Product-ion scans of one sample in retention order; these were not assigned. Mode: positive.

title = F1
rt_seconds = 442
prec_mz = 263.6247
n            m/z          I(rel)
1            204.091      100
2            213.096      98
3            182.096      88
4            261.130      70
5            180.017      68
6            222.101      56
7            207.097      51
8            173.091      49
9            162.007      44
10           191.101      44

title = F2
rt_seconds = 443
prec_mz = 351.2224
n            m/z          I(rel)
1            333.206      100
2            321.205      97
3            293.175      75
4            111.081      42
5            315.196      33
6            297.185      21
7            334.210      20
8            322.209      20
9            275.164      19
10           257.154      19

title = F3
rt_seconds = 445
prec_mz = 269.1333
n            m/z          I(rel)
1            267.120      100
2            191.084      95
3            95.085       93
4            182.077      93
5            206.088      92
6            197.083      90
7            213.096      87
8            212.088      86
9            133.101      75
10           98.975       67

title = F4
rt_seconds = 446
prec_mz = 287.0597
n            m/z          I(rel)
1            163.039      100
2            153.018      63
3            176.023      49
4            212.087      43
5            119.085      35
6            222.100      31
7            213.096      28
8            182.077      28
9            285.221      27
10           147.117      26

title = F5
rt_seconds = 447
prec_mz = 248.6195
n            m/z          I(rel)
1            208.003      100
2            222.029      76
3            107.086      68
4            95.085       63
5            98.975       60
6            145.102      60
7            119.085      59
8            121.101      55
9            198.109      54
10           175.148      53

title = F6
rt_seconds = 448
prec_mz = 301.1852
n            m/z          I(rel)
1            285.221      100
2            245.190      67
3            111.081      64
4            227.179      63
5            95.086       44
6            267.210      40
7            270.111      39
8            109.101      38
9            261.107      34
10           133.101      32

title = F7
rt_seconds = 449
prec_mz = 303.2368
n            m/z          I(rel)
1            285.221      100
2            245.190      62
3            111.081      60
4            227.180      56
5            95.086       51
6            109.102      38
7            267.211      37
8            273.222      31
9            81.070       27
10           107.086      23

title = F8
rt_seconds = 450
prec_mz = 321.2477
n            m/z          I(rel)
1            245.190      100
2            209.044      88
3            303.231      63
4            285.221      54
5            227.179      32
6            95.085       29
7            109.102      21
8            267.210      20
9            273.221      17
10           81.070       14

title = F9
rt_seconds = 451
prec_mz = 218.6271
n            m/z          I(rel)
1            177.007      100
2            81.070       77
3            98.975       52
4            95.085       43
5            158.997      40
6            217.105      38
7            153.007      30
8            105.070      30
9            137.133      30
10           216.175      27

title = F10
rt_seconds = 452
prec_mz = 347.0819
n            m/z          I(rel)
1            333.205      100
2            332.051      89
3            321.205      87
4            293.174      70
5            111.081      38
6            315.194      35
7            285.184      32
8            315.050      30
9            297.185      28
10           345.095      26

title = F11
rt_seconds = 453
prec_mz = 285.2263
n            m/z          I(rel)
1            133.101      100
2            119.085      90
3            285.222      88
4            95.085       87
5            105.069      80
6            138.991      71
7            81.070       71
8            159.118      70
9            207.019      68
10           173.132      67

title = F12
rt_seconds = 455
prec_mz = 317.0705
n            m/z          I(rel)
1            302.042      100
2            303.045      14

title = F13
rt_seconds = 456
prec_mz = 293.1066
n            m/z          I(rel)
1            209.044      100
2            194.021      12
3            210.048      12
4            211.049      2
5            195.024      1

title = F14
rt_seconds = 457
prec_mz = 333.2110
n            m/z          I(rel)
1            316.228      100
2            96.044       90
3            286.216      87
4            298.217      59
5            110.060      54
6            133.101      38
7            258.185      34
8            219.174      32
9            109.101      31
10           317.231      30

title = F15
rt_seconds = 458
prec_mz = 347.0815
n            m/z          I(rel)
1            301.180      100
2            332.053      72
3            283.169      48
4            271.169      20
5            302.183      20
6            311.163      13
7            333.056      11
8            284.173      9
9            317.030      8
10           255.174      8

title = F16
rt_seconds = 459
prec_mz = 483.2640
n            m/z          I(rel)
1            301.179      100
2            331.190      33
3            319.190      25
4            302.184      21
5            317.065      21
6            313.178      17
7            315.195      14
8            283.169      13
9            295.169      9
10           442.022      8

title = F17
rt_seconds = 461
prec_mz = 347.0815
n            m/z          I(rel)
1            332.052      100
2            331.044      20
3            314.041      18
4            333.056      15
5            301.179      10
6            317.029      10
7            297.039      8
8            83.049       5

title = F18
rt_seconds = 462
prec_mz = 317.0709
n            m/z          I(rel)
1            302.042      100
2            303.045      15
3            287.053      9
4            83.049       4
5            304.049      3
6            301.179      3
7            315.193      3
8            283.168      3
9            231.065      3

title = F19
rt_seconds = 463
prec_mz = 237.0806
n            m/z          I(rel)
1            191.143      100
2            222.052      84
3            193.049      46
4            207.028      45
5            209.023      44
6            214.031      42
7            191.033      41
8            196.020      40
9            204.042      39
10           107.085      32

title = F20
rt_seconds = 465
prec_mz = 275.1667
n            m/z          I(rel)
1            209.044      100
2            221.154      60
3            193.049      59
4            261.185      40
5            249.185      28
6            121.101      26
7            95.085       26
8            133.101      26
9            201.164      25
10           161.133      25

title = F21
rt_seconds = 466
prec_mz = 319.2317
n            m/z          I(rel)
1            301.216      100
2            283.205      79
3            317.065      79
4            273.221      47
5            95.086       47
6            193.122      42
7            199.148      37
8            107.086      37
9            147.117      36
10           255.211      36

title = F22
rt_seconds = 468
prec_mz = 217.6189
n            m/z          I(rel)
1            56.965       100
2            159.115      98
3            133.102      85
4            135.117      80
5            97.991       76
6            105.070      76
7            93.069       76
8            119.086      73
9            107.086      71
10           95.085       69

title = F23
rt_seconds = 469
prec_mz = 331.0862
n            m/z          I(rel)
1            331.081      100
2            285.186      20
3            329.065      20
4            83.049       18
5            257.153      15
6            297.184      13
7            315.197      11
8            203.107      10
9            313.178      8
10           133.101      8

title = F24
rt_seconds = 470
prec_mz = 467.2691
n            m/z          I(rel)
1            317.211      100
2            299.200      70
3            287.200      42
4            259.169      29
5            318.215      21
6            300.204      17
7            335.221      10
8            423.172      9
9            315.196      8
10           297.186      7

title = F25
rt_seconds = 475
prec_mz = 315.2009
n            m/z          I(rel)
1            297.185      100
2            257.153      94
3            239.143      81
4            287.200      52
5            259.169      52
6            203.107      47
7            269.189      35
8            299.201      29
9            133.101      28
10           279.174      27

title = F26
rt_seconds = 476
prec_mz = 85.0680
n            m/z          I(rel)
1            56.965       100
2            71.952       62
3            60.957       24
4            56.049       13
5            77.007       10
6            71.030       8
7            78.013       7
8            55.935       7
9            74.977       6
10           46.065       6

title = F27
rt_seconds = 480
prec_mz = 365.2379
n            m/z          I(rel)
1            303.195      100
2            301.069      98
3            315.196      81
4            193.050      60
5            275.164      58
6            111.081      58
7            257.154      46
8            161.132      43
9            285.185      43
10           365.234      42

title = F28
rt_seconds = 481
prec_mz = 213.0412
n            m/z          I(rel)
1            197.028      100
2            206.034      71
3            56.965       27
4            93.069       22
5            138.992      20
6            105.069      19
7            119.085      19
8            145.101      18
9            107.085      17
10           81.069       17

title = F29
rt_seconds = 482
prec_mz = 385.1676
n            m/z          I(rel)
1            287.199      100
2            303.194      80
3            315.195      77
4            285.184      72
5            95.086       67
6            121.100      64
7            161.132      55
8            317.064      55
9            201.164      51
10           297.184      48

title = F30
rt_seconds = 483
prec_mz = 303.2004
n            m/z          I(rel)
1            301.070      100
2            95.085       46
3            187.148      41
4            111.044      40
5            285.185      33
6            119.085      24
7            286.047      19
8            133.101      15
9            105.070      15
10           107.086      14

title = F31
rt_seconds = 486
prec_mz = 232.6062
n            m/z          I(rel)
1            190.018      100
2            201.025      97
3            206.034      48
4            199.024      43
5            197.028      32
6            173.096      28
7            56.965       25
8            190.094      21
9            210.029      12
10           59.049       11

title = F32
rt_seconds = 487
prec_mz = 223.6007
n            m/z          I(rel)
1            193.036      100
2            194.035      20
3            184.031      8
4            182.029      7
5            204.002      5
6            185.030      4
7            95.086       3
8            180.020      3
9            190.018      2
10           189.040      2

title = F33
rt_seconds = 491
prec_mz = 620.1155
n            m/z          I(rel)
1            301.070      100
2            302.074      29
3            323.053      27
4            303.077      4
5            324.056      2
6            375.038      2
7            393.049      1
8            470.076      1

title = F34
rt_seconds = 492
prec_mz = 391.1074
n            m/z          I(rel)
1            391.102      100
2            331.080      21
3            301.071      10
4            389.043      8
5            287.200      6
6            387.147      5
7            389.230      5
8            313.177      5
9            365.163      4
10           375.040      4

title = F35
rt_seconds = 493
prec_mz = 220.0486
n            m/z          I(rel)
1            159.117      100
2            193.035      91
3            200.005      86
4            208.041      59
5            59.049       58
6            217.158      44
7            190.018      37
8            199.148      31
9            160.120      28
10           105.070      26

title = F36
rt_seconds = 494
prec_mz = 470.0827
n            m/z          I(rel)
1            287.236      100
2            426.027      81
3            229.195      48
4            305.246      32
5            427.028      31
6            269.226      29
7            446.038      22
8            331.079      20
9            288.240      20
10           421.021      15

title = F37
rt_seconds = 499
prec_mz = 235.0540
n            m/z          I(rel)
1            217.159      100
2            208.040      90
3            121.101      87
4            177.127      75
5            197.083      72
6            205.080      70
7            196.021      68
8            175.148      65
9            223.046      65
10           215.010      63

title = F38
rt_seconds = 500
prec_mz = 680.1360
n            m/z          I(rel)
1            331.081      100
2            317.210      90
3            361.091      73
4            353.062      55
5            299.200      55
6            301.070      45
7            349.201      43
8            383.072      42
9            331.187      26
10           332.085      19

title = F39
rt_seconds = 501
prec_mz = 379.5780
n            m/z          I(rel)
1            331.080      100
2            299.201      80
3            377.229      67
4            259.168      63
5            287.198      54
6            347.110      49
7            361.167      44
8            361.088      42
9            317.209      40
10           133.101      39

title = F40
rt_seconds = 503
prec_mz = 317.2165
n            m/z          I(rel)
1            189.007      100
2            299.201      66
3            207.017      64
4            259.170      62
5            111.044      60
6            121.101      52
7            241.158      52
8            133.101      49
9            95.086       47
10           170.997      47

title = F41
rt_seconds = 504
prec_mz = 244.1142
n            m/z          I(rel)
1            196.021      100
2            107.085      37
3            205.024      36
4            216.030      34
5            95.086       33
6            221.040      33
7            198.090      33
8            133.101      31
9            162.007      30
10           180.018      30

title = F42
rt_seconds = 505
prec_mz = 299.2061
n            m/z          I(rel)
1            286.047      100
2            287.050      16
3            255.211      14
4            147.117      14
5            95.086       14
6            109.102      14
7            133.101      13
8            159.117      11
9            193.123      10
10           145.101      9

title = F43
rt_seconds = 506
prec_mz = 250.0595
n            m/z          I(rel)
1            196.094      100
2            205.099      71
3            187.088      60
4            190.093      51
5            181.088      46
6            214.104      27
7            177.127      23
8            199.099      20
9            107.086      18
10           193.123      17

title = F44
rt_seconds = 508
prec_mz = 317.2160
n            m/z          I(rel)
1            287.200      100
2            259.169      89
3            299.201      54
4            111.080      46
5            217.122      24
6            205.122      23
7            121.101      19
8            288.204      19
9            133.101      18
10           95.085       18

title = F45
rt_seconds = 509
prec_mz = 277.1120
n            m/z          I(rel)
1            221.044      100
2            201.164      20
3            222.048      14
4            259.205      10
5            193.049      9
6            235.060      8
7            241.195      6
8            111.080      6
9            229.195      5
10           202.168      3

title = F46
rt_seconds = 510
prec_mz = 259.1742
n            m/z          I(rel)
1            201.164      100
2            107.085      51
3            95.086       41
4            93.069       38
5            81.070       36
6            121.102      33
7            105.070      32
8            145.102      31
9            203.107      27
10           119.085      26

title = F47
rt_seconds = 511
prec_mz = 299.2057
n            m/z          I(rel)
1            286.047      100
2            255.210      42
3            181.038      24
4            133.101      22
5            109.101      21
6            95.085       21
7            147.117      20
8            119.085      16
9            81.070       14
10           287.050      14

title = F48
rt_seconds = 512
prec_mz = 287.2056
n            m/z          I(rel)
1            121.101      100
2            107.085      91
3            285.221      78
4            147.117      77
5            145.101      70
6            119.085      70
7            269.226      66
8            173.029      65
9            95.085       64
10           193.038      60

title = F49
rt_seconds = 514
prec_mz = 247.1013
n            m/z          I(rel)
1            179.034      100
2            180.037      14
3            69.070       11
4            123.044      2
5            151.039      2
6            133.029      2
7            181.040      1

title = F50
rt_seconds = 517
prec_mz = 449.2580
n            m/z          I(rel)
1            349.201      100
2            315.195      98
3            317.211      96
4            297.184      65
5            333.205      29
6            203.106      28
7            285.184      27
8            299.199      27
9            83.049       23
10           316.198      22

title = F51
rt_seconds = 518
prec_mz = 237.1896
n            m/z          I(rel)
1            235.168      100
2            192.114      67
3            217.158      37
4            93.070       37
5            121.101      27
6            204.037      26
7            163.111      24
8            113.059      23
9            133.101      23
10           175.111      23

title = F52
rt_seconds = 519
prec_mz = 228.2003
n            m/z          I(rel)
1            95.085       100
2            109.101      54
3            81.070       41
4            83.085       22
5            67.054       21
6            175.148      18
7            55.054       18
8            69.070       17
9            97.101       15
10           123.116      13

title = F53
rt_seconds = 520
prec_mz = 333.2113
n            m/z          I(rel)
1            331.081      100
2            287.199      20
3            315.195      14
4            257.153      13
5            275.163      11
6            297.184      10
7            316.057      9
8            109.101      8
9            121.101      8
10           317.210      7

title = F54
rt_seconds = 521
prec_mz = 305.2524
n            m/z          I(rel)
1            119.086      100
2            193.038      90
3            95.086       75
4            147.116      68
5            189.164      60
6            133.101      54
7            109.101      53
8            135.116      53
9            151.112      52
10           121.101      51

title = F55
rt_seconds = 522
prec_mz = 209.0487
n            m/z          I(rel)
1            194.021      100
2            138.992      71
3            107.085      57
4            139.977      53
5            84.959       53
6            56.965       50
7            95.085       42
8            133.100      38
9            121.101      37
10           55.054       37

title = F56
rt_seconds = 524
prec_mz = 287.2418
n            m/z          I(rel)
1            209.044      100
2            107.086      76
3            83.049       73
4            269.225      73
5            119.086      72
6            95.085       71
7            109.102      71
8            121.102      68
9            193.038      61
10           211.148      58

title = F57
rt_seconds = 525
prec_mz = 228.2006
n            m/z          I(rel)
1            95.086       100
2            109.101      46
3            81.070       46
4            213.096      42
5            56.965       41
6            168.018      36
7            67.054       29
8            204.091      26
9            83.085       25
10           55.054       24

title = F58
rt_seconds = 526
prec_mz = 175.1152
n            m/z          I(rel)
1            175.111      100
2            160.088      59
3            121.065      28
4            147.080      26
5            146.073      25
6            105.070      17
7            145.064      14
8            119.086      12
9            133.065      9
10           147.117      9

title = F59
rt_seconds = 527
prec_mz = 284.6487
n            m/z          I(rel)
1            269.226      100
2            175.148      73
3            161.132      47
4            109.101      43
5            95.085       39
6            229.195      34
7            133.101      31
8            147.117      30
9            119.085      27
10           107.086      26

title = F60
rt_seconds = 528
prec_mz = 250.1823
n            m/z          I(rel)
1            196.093      100
2            174.098      64
3            205.098      59
4            183.085      54
5            107.086      46
6            95.086       44
7            187.088      42
8            121.101      41
9            233.070      39
10           213.096      38

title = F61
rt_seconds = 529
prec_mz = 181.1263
n            m/z          I(rel)
1            181.123      100
2            135.116      92
3            131.974      90
4            107.085      89
5            56.965       86
6            93.070       61
7            121.101      59
8            163.112      55
9            117.070      52
10           97.969       48

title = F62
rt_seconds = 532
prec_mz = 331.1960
n            m/z          I(rel)
1            297.184      100
2            315.195      67
3            203.107      53
4            287.200      45
5            285.184      38
6            257.153      37
7            271.169      27
8            275.164      25
9            255.138      22
10           273.185      22

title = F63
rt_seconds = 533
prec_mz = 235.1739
n            m/z          I(rel)
1            204.018      100
2            212.031      52
3            190.020      27
4            177.054      25
5            213.023      20
6            221.036      16
7            199.147      16
8            56.965       10
9            159.117      10
10           161.132      9

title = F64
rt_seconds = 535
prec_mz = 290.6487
n            m/z          I(rel)
1            231.137      100
2            257.154      43
3            161.132      41
4            211.148      36
5            185.132      30
6            243.174      29
7            193.039      27
8            145.101      27
9            213.163      23
10           229.158      23

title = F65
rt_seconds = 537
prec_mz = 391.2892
n            m/z          I(rel)
1            285.221      100
2            109.101      27
3            267.210      27
4            191.143      19
5            286.224      19
6            257.225      12
7            389.086      12
8            303.231      11
9            227.179      11
10           95.086       10

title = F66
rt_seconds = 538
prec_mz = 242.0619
n            m/z          I(rel)
1            199.109      100
2            209.044      52
3            95.086       35
4            109.101      31
5            194.020      31
6            230.054      30
7            207.031      28
8            121.102      26
9            99.045       25
10           116.002      24

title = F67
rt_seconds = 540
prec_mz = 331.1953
n            m/z          I(rel)
1            313.180      100
2            267.174      70
3            289.141      67
4            285.184      47
5            257.154      38
6            315.194      38
7            295.169      37
8            297.184      34
9            275.164      32
10           305.163      31

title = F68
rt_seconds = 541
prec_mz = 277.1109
n            m/z          I(rel)
1            209.044      100
2            193.038      67
3            247.048      41
4            237.024      36
5            175.028      27
6            217.038      21
7            95.086       18
8            235.049      16
9            157.017      16
10           275.161      16

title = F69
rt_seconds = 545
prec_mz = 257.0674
n            m/z          I(rel)
1            153.018      100
2            131.049      97
3            212.031      85
4            109.101      80
5            209.043      74
6            159.117      69
7            193.039      66
8            95.085       57
9            163.112      54
10           203.144      53

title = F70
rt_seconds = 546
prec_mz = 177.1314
n            m/z          I(rel)
1            121.065      100
2            169.026      12
3            133.025      10
4            122.069      8
5            91.054       8
6            160.021      8
7            119.028      6
8            162.017      4
9            117.070      4
10           119.085      4

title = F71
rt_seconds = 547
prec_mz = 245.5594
n            m/z          I(rel)
1            209.044      100
2            183.992      86
3            59.049       85
4            227.180      73
5            192.998      59
6            121.101      49
7            147.117      48
8            208.034      47
9            145.101      43
10           171.117      40

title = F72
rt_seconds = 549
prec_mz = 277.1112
n            m/z          I(rel)
1            209.044      100
2            194.021      14
3            210.048      10
4            69.070       9
5            211.050      1
6            195.024      1

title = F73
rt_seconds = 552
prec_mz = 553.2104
n            m/z          I(rel)
1            209.044      100
2            277.107      55
3            333.208      20
4            101.060      18
5            83.049       16
6            551.283      15
7            315.195      12
8            69.070       11
9            301.071      10
10           493.208      10

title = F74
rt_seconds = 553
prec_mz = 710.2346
n            m/z          I(rel)
1            277.108      100
2            333.205      77
3            301.215      74
4            375.104      62
5            317.211      54
6            209.046      37
7            433.262      37
8            315.197      32
9            434.261      31
10           235.169      31

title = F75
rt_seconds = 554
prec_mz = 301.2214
n            m/z          I(rel)
1            283.206      100
2            111.080      83
3            147.080      65
4            243.174      64
5            299.200      58
6            95.049       57
7            95.085       48
8            241.159      41
9            149.133      41
10           81.033       38

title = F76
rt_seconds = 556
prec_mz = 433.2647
n            m/z          I(rel)
1            283.205      100
2            333.205      93
3            301.216      73
4            297.184      58
5            315.195      57
6            415.248      46
7            275.164      39
8            257.154      36
9            299.200      34
10           83.049       31

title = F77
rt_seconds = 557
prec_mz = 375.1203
n            m/z          I(rel)
1            372.185      100
2            315.195      99
3            297.184      85
4            257.153      77
5            203.107      53
6            360.083      34
7            273.219      34
8            345.059      31
9            147.117      30
10           109.101      30

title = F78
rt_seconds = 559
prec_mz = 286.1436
n            m/z          I(rel)
1            193.039      100
2            95.086       92
3            109.101      72
4            284.294      65
5            147.117      64
6            121.101      64
7            107.085      61
8            135.116      59
9            133.101      59
10           268.298      55

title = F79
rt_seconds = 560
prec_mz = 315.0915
n            m/z          I(rel)
1            300.062      100
2            301.066      17
3            302.068      2

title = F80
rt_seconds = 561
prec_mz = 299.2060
n            m/z          I(rel)
1            193.038      100
2            109.101      47
3            175.028      47
4            133.101      45
5            217.039      39
6            95.086       32
7            145.101      31
8            159.117      31
9            119.086      29
10           147.117      29

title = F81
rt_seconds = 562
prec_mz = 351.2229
n            m/z          I(rel)
1            315.086      100
2            316.090      13
3            333.205      6
4            315.195      5
5            293.174      5
6            317.209      5
7            287.199      4
8            257.152      4
9            300.062      3
10           321.205      3

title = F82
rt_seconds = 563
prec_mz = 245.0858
n            m/z          I(rel)
1            207.013      100
2            217.037      54
3            148.961      16
4            216.018      16
5            179.034      14
6            208.032      13
7            116.972      12
8            227.180      12
9            171.978      10
10           139.988      10

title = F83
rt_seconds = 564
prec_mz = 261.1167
n            m/z          I(rel)
1            193.050      100
2            208.032      55
3            204.036      43
4            213.042      19
5            245.154      18
6            197.026      17
7            203.180      17
8            95.086       16
9            175.028      16
10           145.101      15

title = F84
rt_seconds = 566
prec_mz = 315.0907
n            m/z          I(rel)
1            300.063      100
2            301.066      16

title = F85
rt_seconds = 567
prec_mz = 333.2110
n            m/z          I(rel)
1            287.200      100
2            111.044      52
3            205.122      49
4            269.190      27
5            95.085       22
6            149.132      21
7            217.122      19
8            135.117      19
9            288.204      18
10           241.195      18

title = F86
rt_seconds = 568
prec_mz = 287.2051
n            m/z          I(rel)
1            81.070       100
2            193.038      80
3            83.049       76
4            268.299      75
5            215.077      73
6            119.086      72
7            147.117      65
8            107.086      64
9            159.117      63
10           161.132      62

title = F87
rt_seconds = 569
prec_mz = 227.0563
n            m/z          I(rel)
1            95.085       100
2            109.101      99
3            180.018      62
4            81.070       61
5            190.093      60
6            162.062      54
7            56.965       48
8            162.008      40
9            138.992      40
10           119.085      40

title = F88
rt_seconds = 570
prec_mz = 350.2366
n            m/z          I(rel)
1            347.101      100
2            348.105      36
3            315.195      30
4            287.199      25
5            332.077      20
6            333.205      19
7            297.185      17
8            257.153      15
9            273.184      15
10           275.162      12

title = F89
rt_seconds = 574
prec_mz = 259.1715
n            m/z          I(rel)
1            121.101      100
2            193.038      77
3            135.081      51
4            107.085      37
5            199.149      36
6            93.070       36
7            175.027      35
8            119.086      33
9            257.191      32
10           222.019      30

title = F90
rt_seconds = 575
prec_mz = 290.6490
n            m/z          I(rel)
1            223.060      100
2            193.038      82
3            234.065      41
4            204.091      37
5            175.028      33
6            95.085       27
7            147.117      27
8            133.101      26
9            109.101      26
10           157.017      26

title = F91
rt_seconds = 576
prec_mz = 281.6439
n            m/z          I(rel)
1            193.039      100
2            175.028      47
3            157.017      31
4            83.049       19
5            139.007      19
6            95.086       17
7            217.039      13
8            107.086      12
9            161.132      12
10           145.102      11

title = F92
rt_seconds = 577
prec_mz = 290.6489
n            m/z          I(rel)
1            223.060      100
2            193.039      67
3            121.101      47
4            218.125      37
5            234.065      34
6            95.085       33
7            175.028      32
8            206.126      32
9            107.085      32
10           217.122      32

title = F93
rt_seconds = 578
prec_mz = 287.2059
n            m/z          I(rel)
1            205.122      100
2            217.122      90
3            121.102      68
4            139.075      60
5            95.086       53
6            193.038      47
7            107.085      36
8            191.107      33
9            93.070       32
10           119.086      32

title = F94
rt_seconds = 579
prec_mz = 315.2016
n            m/z          I(rel)
1            297.185      100
2            257.154      87
3            300.062      71
4            239.143      56
5            269.189      47
6            177.127      42
7            279.174      36
8            312.326      34
9            145.101      33
10           149.132      32

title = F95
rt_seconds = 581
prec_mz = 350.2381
n            m/z          I(rel)
1            315.195      100
2            347.256      73
3            333.206      72
4            257.154      65
5            297.185      60
6            285.185      57
7            275.163      55
8            101.060      47
9            287.200      47
10           133.101      44

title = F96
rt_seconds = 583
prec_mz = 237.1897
n            m/z          I(rel)
1            179.143      100
2            167.143      24
3            71.049       19
4            161.132      16
5            151.112      15
6            180.147      13
7            95.085       10
8            121.101      10
9            99.044       10
10           159.117      8

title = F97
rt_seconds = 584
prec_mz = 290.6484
n            m/z          I(rel)
1            193.039      100
2            95.085       68
3            163.149      60
4            83.049       59
5            121.101      53
6            234.065      52
7            81.070       50
8            216.055      48
9            273.185      46
10           109.101      44

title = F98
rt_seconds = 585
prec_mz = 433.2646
n            m/z          I(rel)
1            315.196      100
2            297.185      73
3            333.206      32
4            303.195      32
5            275.164      29
6            203.107      28
7            257.154      27
8            285.185      24
9            83.049       21
10           316.199      18

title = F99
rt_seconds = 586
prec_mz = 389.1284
n            m/z          I(rel)
1            389.123      100
2            233.154      25
3            245.190      10
4            243.174      9
5            225.163      9
6            273.184      8
7            215.143      5
8            161.133      5
9            227.178      5
10           255.174      5

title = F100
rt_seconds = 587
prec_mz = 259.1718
n            m/z          I(rel)
1            193.038      100
2            257.152      76
3            107.086      44
4            175.028      35
5            145.101      32
6            95.086       29
7            119.085      28
8            157.017      25
9            201.163      25
10           105.070      25

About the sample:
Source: Psiadia dentata
Material: leaves
Method: MS/MS collision energy 20 eV, positive mode
Study: LC-MS/MS analysis of Psiadia dentata from Reunion Island
Accession: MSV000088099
